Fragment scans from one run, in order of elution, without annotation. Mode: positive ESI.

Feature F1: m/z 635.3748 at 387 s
289.154   100.0
369.205   85.2
337.178   33.2
370.206   26.5
233.092   10.9
307.166   10.6
290.152   9.7
242.283   8.6
371.213   8.6
321.161   8.3
319.230   7.5
277.111   7.2
367.192   6.7
321.236   6.5
384.683   6.3
326.196   6.1
424.190   6.0
102.061   5.9
184.076   5.9
187.124   5.9
304.139   5.9
349.050   5.9
410.228   5.8
495.068   5.8
497.178   5.8
215.098   5.6
225.134   5.6
240.102   5.6
271.030   5.6
279.217   5.6
347.686   5.6
349.236   5.6
97.029   5.5
290.191   5.5
292.152   5.5
320.263   5.5

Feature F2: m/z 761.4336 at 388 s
415.209   100.0
417.224   39.4
447.234   24.5
416.213   17.8
369.205   14.9
337.177   14.6
413.265   13.5
414.264   13.2
399.217   13.0
383.183   12.2
353.168   11.6
338.176   10.5
370.211   10.4
414.194   9.1
418.223   8.8
419.239   7.5
758.474   7.5
431.247   7.3
371.212   7.2
420.233   6.9
445.218   6.9
413.203   6.8
387.216   6.0
241.030   5.8
419.181   5.6
211.931   5.5
491.673   5.5
659.214   5.5
322.050   5.4
356.173   5.4
431.214   5.4
501.189   5.4
229.072   5.3
296.199   5.3
385.113   5.3
445.258   5.3

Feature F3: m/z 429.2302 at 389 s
259.121   100.0
337.174   89.5
369.196   78.9
160.986   74.0
394.240   66.7
162.950   65.9
399.214   65.0
260.128   62.6
427.270   56.9
400.219   55.3
369.124   54.5
191.119   50.4
410.268   50.4
277.113   49.6
426.263   48.0
203.038   42.3
205.996   42.3
156.946   41.5
344.126   41.5
370.881   41.5
111.083   40.6
149.134   40.6
185.066   39.8
204.006   39.8
257.037   39.8
355.224   39.8
363.228   39.8
107.971   39.0
237.127   39.0
375.194   39.0
119.097   38.2
197.104   38.2
211.068   38.2
272.138   38.2
296.124   38.2
133.067   37.4

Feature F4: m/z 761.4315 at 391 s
415.210   100.0
369.201   39.1
416.215   23.2
418.235   22.0
383.188   16.9
413.266   15.1
417.223   14.8
353.168   13.6
419.227   11.1
399.215   10.8
447.235   10.4
354.169   10.1
370.199   9.2
321.183   8.9
414.183   8.9
384.188   8.8
417.148   8.4
448.245   8.4
431.235   8.3
353.217   8.0
449.257   8.0
402.235   7.6
558.222   7.6
355.191   7.5
413.192   7.5
414.270   7.5
400.216   7.2
402.738   7.2
117.108   7.1
393.217   6.9
437.188   6.9
381.185   6.7
406.297   6.7
137.068   6.5
387.201   6.5
561.304   6.5

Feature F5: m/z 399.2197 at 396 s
231.088   100.0
367.187   86.1
368.223   59.8
296.291   42.2
399.226   41.8
232.098   27.5
338.211   26.7
298.144   25.9
300.127   23.8
369.221   23.4
255.130   17.2
270.151   16.2
203.093   13.5
133.064   13.3
202.087   13.1
299.147   12.0
205.097   11.8
234.079   11.6
257.075   11.4
207.040   11.2
366.212   11.2
368.191   11.2
392.180   11.2
144.995   11.0
172.075   10.8
208.999   10.6
149.137   10.4
295.183   10.4
337.208   10.4
184.076   10.3
204.095   10.3
109.102   10.1
209.049   10.1
202.062   9.9
266.195   9.9
269.144   9.9

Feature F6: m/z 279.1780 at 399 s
149.024   100.0
194.110   45.9
143.085   41.3
169.103   37.5
115.053   36.7
153.082   35.7
221.137   33.6
224.126   31.4
179.085   28.6
129.067   26.9
109.101   24.0
156.110   22.3
171.113   20.1
118.053   19.8
128.048   19.8
180.092   19.1
168.095   18.4
91.081   18.0
277.181   18.0
131.086   17.7
167.102   17.7
112.992   17.3
116.061   17.3
141.067   17.3
167.083   17.3
209.138   17.3
233.133   17.3
165.073   17.0
168.030   17.0
198.140   17.0
231.127   17.0
152.063   16.6
153.060   16.6
180.112   16.6
196.982   16.6
208.986   16.6

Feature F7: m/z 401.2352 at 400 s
304.037   100.0
210.090   76.8
231.089   64.3
306.012   57.7
367.187   54.2
399.243   46.4
298.132   45.8
232.095   44.0
369.213   44.0
368.210   38.7
233.092   36.9
235.974   36.9
274.075   33.9
284.257   33.9
136.973   32.2
117.071   31.5
130.074   31.5
227.064   31.5
368.183   31.5
159.988   31.0
178.996   31.0
290.021   31.0
303.197   31.0
213.103   30.3
157.068   29.8
189.157   29.8
95.909   29.2
193.084   29.2
120.990   28.6
131.088   28.6
149.928   28.6
175.148   28.6
171.043   28.0
189.026   28.0
217.058   28.0
293.176   28.0

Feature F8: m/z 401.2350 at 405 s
236.978   100.0
367.192   42.6
283.258   28.1
237.985   27.0
304.034   25.7
374.110   12.3
368.191   11.9
235.973   11.8
210.097   11.5
306.011   11.4
169.086   10.4
241.095   10.1
131.072   9.8
296.121   9.6
259.104   9.4
268.968   9.4
180.039   9.3
295.120   9.3
370.203   9.3
383.212   9.3
182.095   9.1
231.088   9.1
284.267   9.1
233.093   9.0
191.037   8.7
399.215   8.5
154.973   8.0
369.203   8.0
373.085   7.5
173.132   7.2
287.177   7.2
344.115   7.1
350.871   7.1
321.879   7.0
339.170   7.0
193.092   6.8

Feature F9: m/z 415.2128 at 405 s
383.182   100.0
415.209   73.3
245.112   71.5
104.108   68.9
261.159   68.1
151.046   56.9
110.981   54.3
159.078   51.7
231.013   46.6
270.162   45.7
369.163   45.7
384.185   44.8
198.972   44.0
239.149   44.0
320.103   44.0
131.002   43.1
147.042   43.1
225.128   42.2
170.974   40.5
382.197   40.5
143.094   39.6
147.080   39.6
160.997   39.6
163.026   39.6
237.103   39.6
251.098   39.6
283.102   39.6
313.169   39.6
189.127   38.8
231.138   38.8
167.068   37.9
193.049   37.9
237.158   37.9
397.253   37.9
158.093   37.1
161.060   37.1

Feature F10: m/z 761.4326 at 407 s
415.210   100.0
416.214   25.1
369.205   18.0
401.231   9.6
353.211   7.9
419.179   7.7
417.211   6.3
371.217   5.9
384.184   5.6
383.184   5.3
337.178   5.1
370.206   5.1
413.262   4.4
414.269   4.3
400.222   3.3
412.223   3.3
759.394   3.3
418.211   3.2
390.864   2.9
414.445   2.7
450.237   2.7
367.186   2.7
402.279   2.6
416.260   2.5
407.248   2.5
428.744   2.5
397.207   2.4
447.263   2.4
504.751   2.4
296.120   2.4
429.206   2.4
645.334   2.3
339.188   2.3
445.156   2.3
758.484   2.3
294.209   2.2

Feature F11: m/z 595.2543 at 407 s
184.074   100.0
595.248   75.2
104.107   44.6
279.159   27.1
535.280   26.9
536.281   19.4
278.145   19.1
534.271   18.1
281.164   13.9
300.985   13.9
146.984   13.0
279.126   12.3
337.175   12.3
533.260   12.3
441.774   11.5
283.979   10.1
434.757   10.1
109.068   9.9
298.000   9.9
288.133   9.7
249.109   9.5
420.247   9.5
205.077   9.4
361.107   9.4
224.985   9.2
391.258   9.2
282.981   9.0
432.755   9.0
438.275   9.0
593.319   9.0
195.069   8.9
282.161   8.9
428.332   8.9
536.330   8.9
264.999   8.7
277.102   8.7

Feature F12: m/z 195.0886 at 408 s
160.991   100.0
179.000   99.4
178.080   34.1
159.055   30.6
180.010   30.6
165.075   30.0
99.988   28.8
94.993   28.2
169.101   28.2
112.994   27.1
173.045   27.1
112.016   25.9
136.989   25.9
137.094   25.9
131.004   25.3
149.059   24.7
193.012   24.7
122.103   24.1
135.048   24.1
146.119   24.1
158.970   24.1
174.978   24.1
132.998   22.9
113.939   22.4
125.079   22.4
115.964   21.8
147.982   21.8
105.067   21.2
156.973   20.6
185.998   20.6
93.002   19.4
107.087   19.4
126.982   19.4
163.003   19.4

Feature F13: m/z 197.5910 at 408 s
160.991   100.0
161.990   34.5
174.995   24.5
163.005   21.3
131.036   20.1
159.013   20.1
120.960   19.7
152.019   19.3
158.125   19.3
156.095   18.9
169.021   18.5
185.011   18.5
185.993   18.5
104.023   18.1
106.075   18.1
140.962   18.1
107.045   17.7
122.017   17.7
181.051   17.7
181.088   17.7
187.031   17.7
191.040   17.7
128.068   17.3
137.047   17.3
151.002   17.3
163.043   17.3
141.070   16.9
148.064   16.9
150.061   16.9
183.002   16.9
153.068   16.5
108.991   16.1
112.023   16.1
138.967   16.1
112.994   15.7
116.979   15.7

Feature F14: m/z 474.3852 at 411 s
236.150   100.0
309.001   52.0
310.999   20.3
444.120   16.3
472.359   16.0
456.368   15.9
446.146   15.2
444.242   13.6
310.006   13.4
307.118   12.7
446.110   12.3
203.096   11.7
268.093   10.4
448.131   10.4
237.152   10.2
296.127   9.1
416.109   9.1
376.061   7.9
345.186   7.6
339.188   7.5
370.054   7.2
333.116   7.0
100.022   6.7
120.971   6.7
185.139   6.6
249.165   6.6
129.056   6.4
196.080   6.3
215.934   6.3
193.117   6.2
208.009   6.2
230.083   6.2
207.131   6.1
257.244   6.1
387.182   6.1
445.117   6.1

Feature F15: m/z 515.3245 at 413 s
515.319   100.0
347.111   9.8
201.097   9.7
104.107   8.8
165.019   7.5
229.144   7.5
250.043   7.3
262.148   7.3
188.079   7.2
215.153   7.2
340.290   7.2
457.298   7.2
265.141   7.0
343.159   7.0
429.725   7.0
223.099   6.7
401.652   6.7
137.061   6.6
231.089   6.6
296.960   6.6
374.235   6.6
399.190   6.6
171.113   6.5
367.180   6.5
429.321   6.5
273.127   6.3
315.134   6.3
380.230   6.3
426.139   6.3
167.120   6.2
266.127   6.2
287.080   6.2
402.239   6.2
403.249   6.2
426.916   6.2
201.049   6.0

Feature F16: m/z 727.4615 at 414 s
369.203   100.0
321.181   60.0
727.455   33.9
322.187   29.8
367.183   27.1
383.216   24.8
370.204   17.2
365.136   16.6
415.225   14.8
381.201   13.2
416.207   10.8
384.223   10.1
413.263   10.1
399.206   9.8
411.220   9.2
380.246   8.5
368.196   8.1
366.143   7.9
370.245   7.8
708.378   7.0
385.176   6.8
387.209   5.7
300.248   5.6
408.124   5.6
339.192   5.4
376.278   5.2
133.089   5.0
685.929   4.9
47.983   4.8
337.176   4.8
377.275   4.6
405.129   4.6
431.229   4.6
371.210   4.5
382.206   4.5
537.330   4.5

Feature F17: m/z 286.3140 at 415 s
284.331   100.0
131.003   72.4
113.062   43.9
233.020   43.1
103.055   39.0
132.947   39.0
189.054   38.2
245.079   37.4
97.014   36.6
128.066   36.6
109.103   35.8
143.990   35.8
156.085   35.8
171.113   35.8
267.047   35.8
268.134   35.8
46.037   35.0
143.849   34.2
107.086   33.3
204.889   32.5
237.171   32.5
136.094   31.7
176.014   31.7
212.955   31.7
240.236   31.7
240.181   30.9
253.929   30.9
133.005   30.1
140.954   30.1
209.075   29.3
107.049   28.5
121.095   28.5
129.978   28.5
205.045   28.5
214.028   28.5
217.052   28.5

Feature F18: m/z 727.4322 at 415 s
369.202   100.0
321.183   93.3
383.219   44.5
370.205   31.2
322.185   23.3
365.135   15.3
337.177   13.9
381.204   13.9
384.223   13.2
367.182   13.2
415.232   8.3
382.210   6.7
385.232   6.2
383.173   5.5
385.185   5.2
366.146   5.1
699.428   5.1
250.186   4.9
349.195   4.8
372.230   4.5
95.053   4.3
377.254   4.3
377.279   4.2
279.117   4.2
329.230   4.2
399.210   4.2
407.135   4.2
277.082   4.1
381.777   3.9
387.229   3.9
413.285   3.9
123.119   3.8
288.147   3.8
311.122   3.8
415.276   3.8
240.150   3.6

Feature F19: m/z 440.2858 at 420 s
440.280   100.0
273.136   98.3
274.139   13.8
217.077   13.4
410.271   11.9
340.190   11.8
380.254   11.7
305.127   10.9
411.269   10.4
408.255   9.7
195.121   7.6
105.070   6.7
379.195   6.4
121.100   5.8
158.060   5.6
339.181   5.5
341.189   4.9
121.065   4.6
437.242   4.6
107.092   4.5
166.048   4.5
202.126   4.5
263.161   4.5
128.066   4.2
143.087   4.2
252.143   4.2
311.180   4.2
159.040   4.2
356.195   4.2
380.316   4.2
340.223   4.1
291.171   4.0
93.071   3.9
173.135   3.9
319.169   3.9
349.332   3.9

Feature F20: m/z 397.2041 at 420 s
367.189   100.0
107.087   79.8
297.118   47.6
368.191   42.3
119.085   36.3
133.065   36.3
343.155   35.1
199.129   33.3
207.059   33.3
203.132   32.7
259.105   31.5
263.096   31.5
92.060   31.0
258.145   31.0
110.039   30.3
169.088   29.8
196.079   29.8
120.085   29.2
313.097   29.2
111.993   28.6
149.134   28.6
175.025   28.6
185.136   28.0
329.150   28.0
341.277   28.0
146.056   27.4
117.069   26.8
135.082   26.8
213.082   26.8
104.063   26.2
224.120   26.2
268.079   26.2
316.191   26.2
121.065   25.6
231.873   25.6
314.107   25.6

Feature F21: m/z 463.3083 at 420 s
463.303   100.0
294.132   6.4
377.189   4.3
461.262   4.2
121.106   4.0
127.038   4.0
177.090   4.0
290.160   4.0
345.227   4.0
370.750   4.0
175.072   3.8
461.302   3.8
117.071   3.7
212.131   3.7
125.090   3.6
349.150   3.6
159.093   3.5
171.066   3.5
178.087   3.5
355.148   3.5
272.158   3.4
365.199   3.4
111.041   3.3
171.035   3.3
301.729   3.3
350.158   3.3
381.271   3.3
121.065   3.3
241.197   3.3
243.113   3.3
265.197   3.3
293.180   3.3
304.189   3.3
307.084   3.3
417.237   3.3
110.103   3.2

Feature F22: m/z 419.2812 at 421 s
419.278   100.0
250.993   20.7
127.040   10.6
131.084   9.5
252.997   9.0
155.077   8.2
107.053   7.8
359.260   7.5
119.054   7.4
225.132   7.2
131.054   7.0
135.078   7.0
157.101   7.0
109.101   6.8
123.046   6.7
151.114   6.7
233.111   6.7
248.167   6.7
367.145   6.7
137.129   6.5
362.193   6.4
384.207   6.4
112.048   6.3
183.120   6.3
173.139   6.1
181.061   6.1
357.143   6.1
121.102   6.0
128.052   6.0
181.107   6.0
307.160   6.0
113.055   5.9
123.119   5.9
147.121   5.9
232.040   5.9
341.263   5.9

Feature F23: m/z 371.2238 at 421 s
324.326   100.0
325.328   37.5
107.087   33.6
369.299   24.2
166.084   21.9
195.105   20.7
97.072   20.3
116.985   20.3
121.095   20.3
182.040   20.3
326.335   20.3
276.145   19.5
278.120   19.5
121.065   19.1
155.010   19.1
185.076   19.1
207.031   19.1
309.152   19.1
149.142   18.8
295.153   18.8
291.080   18.4
223.173   18.0
273.084   18.0
369.380   18.0
201.111   17.6
221.103   17.6
351.206   17.6
117.069   17.2
143.089   17.2
176.104   17.2
181.075   17.2
262.161   17.2
105.069   16.8
178.114   16.8
194.902   16.8
215.022   16.8

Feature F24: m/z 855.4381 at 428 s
439.209   100.0
445.252   41.8
460.282   28.4
259.176   26.0
320.171   25.0
400.198   24.0
466.241   24.0
365.207   23.6
440.229   23.1
232.092   22.6
175.144   21.6
184.073   21.6
441.212   21.6
263.123   21.2
797.407   21.2
133.103   20.7
572.652   19.7
471.283   19.2
462.272   18.8
158.110   18.3
175.112   18.3
270.162   18.3
277.132   18.3
321.179   18.3
394.374   18.3
467.260   18.3
243.133   17.8
422.233   17.8
329.945   17.3
379.194   17.3
383.209   17.3
463.259   17.3
470.316   17.3
171.119   16.8
278.163   16.8
326.200   16.8

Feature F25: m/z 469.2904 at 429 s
326.212   100.0
144.084   48.5
327.213   30.0
62.921   25.7
467.781   24.0
45.953   23.2
224.090   22.4
349.199   22.4
284.338   21.9
95.090   21.5
357.150   21.5
143.082   20.3
173.030   20.3
183.137   20.3
268.115   20.3
286.234   20.3
413.218   20.3
228.103   19.8
295.145   19.8
156.097   19.4
296.203   19.4
385.214   19.4
409.158   19.4
184.111   19.0
268.291   19.0
420.288   19.0
163.069   18.6
252.086   18.6
294.322   18.6
190.164   18.1
262.909   18.1
280.112   18.1
297.182   18.1
252.165   17.7
308.187   17.7
437.251   17.7

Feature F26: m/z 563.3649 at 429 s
293.172   100.0
561.389   27.9
270.315   19.3
119.087   18.7
155.104   17.7
294.173   15.5
160.075   13.0
287.306   12.9
288.326   11.6
276.133   11.0
181.045   10.8
294.209   10.6
341.189   10.4
185.131   10.2
500.307   10.0
563.366   10.0
191.178   9.8
360.064   9.8
250.184   9.6
169.045   9.4
236.151   9.4
254.097   9.4
349.184   9.4
249.173   9.0
267.001   9.0
407.124   9.0
351.165   8.8
386.133   8.8
480.339   8.8
208.069   8.6
297.240   8.4
346.115   8.4
419.322   8.4
243.061   8.2
251.136   8.2
295.217   8.2

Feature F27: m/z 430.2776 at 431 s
430.271   100.0
311.294   62.6
121.071   30.0
371.253   26.5
347.178   25.3
400.262   24.9
135.060   22.2
149.059   22.2
230.092   21.8
301.235   20.6
370.236   20.6
157.101   20.2
347.134   19.8
279.147   19.5
149.129   19.1
157.006   18.7
176.164   18.7
107.084   18.3
324.096   18.3
370.265   17.9
187.028   17.5
263.058   17.5
283.711   17.5
293.141   17.5
327.344   17.5
398.246   17.1
109.070   16.7
109.100   16.3
197.053   16.3
332.170   16.3
369.235   16.3
124.119   16.0
170.988   16.0
95.086   15.6
173.960   15.6
225.074   15.6

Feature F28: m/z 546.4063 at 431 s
236.150   100.0
532.400   56.3
487.279   31.6
144.108   18.0
488.412   13.4
245.123   13.0
486.278   13.0
461.261   12.5
218.137   11.7
461.340   11.3
133.091   11.1
355.201   10.7
255.097   10.5
489.311   10.3
172.977   9.9
429.292   9.7
162.115   9.5
209.124   9.5
237.154   9.5
259.048   9.5
279.127   9.5
485.289   9.5
488.287   9.5
91.054   9.3
165.087   9.3
205.134   9.3
226.037   9.3
247.207   9.3
511.823   9.3
237.229   9.1
426.279   9.1
159.110   8.9
228.139   8.9
270.314   8.9
293.186   8.9
319.224   8.9

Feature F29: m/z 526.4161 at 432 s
184.073   100.0
236.149   78.1
526.411   76.2
104.107   51.7
342.308   23.2
508.395   20.8
237.150   19.0
341.306   18.2
524.377   16.0
506.363   10.7
155.010   10.5
200.139   10.0
238.151   9.9
401.289   9.6
145.098   8.5
149.076   8.5
226.172   8.5
283.111   8.5
524.718   8.3
347.720   8.1
361.981   8.1
166.166   8.0
185.139   8.0
209.127   8.0
234.152   8.0
453.242   8.0
252.153   7.7
281.222   7.7
445.215   7.7
326.212   7.5
413.206   7.5
463.263   7.5
510.421   7.5
161.057   7.4
291.250   7.4
291.273   7.1

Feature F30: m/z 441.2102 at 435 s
307.126   100.0
165.091   72.7
153.090   55.7
105.095   54.7
255.100   52.8
147.117   51.9
258.270   49.0
98.977   48.1
339.194   46.2
366.162   46.2
248.123   45.3
427.261   45.3
117.068   44.3
215.036   44.3
202.123   43.4
383.236   43.4
421.227   43.4
423.218   43.4
198.128   42.5
274.144   42.5
340.336   42.5
95.083   41.5
158.965   41.5
272.131   41.5
425.223   41.5
353.141   40.6
53.009   39.6
121.066   39.6
349.168   39.6
109.098   38.7
180.141   38.7
216.929   38.7
351.142   38.7
427.364   38.7
439.208   38.7
148.115   37.7

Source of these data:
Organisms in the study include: Acropora, Porites
MS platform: maXis
Preparation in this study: Tissue discs extracted in 70% methanol/30% water; Bruker maXis qTOF, water-acetonitrile gradient with 0.1% formic acid, 0.5 ml/min, positive mode data-dependent MS/MS.
Run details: setting: Starbuck island; method: maXis qTOF positive mode; extract: 70% methanol; material: coral or algae tissue disc; transect sample: E
Data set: Southern Line Islands Coral Interactions metabolome
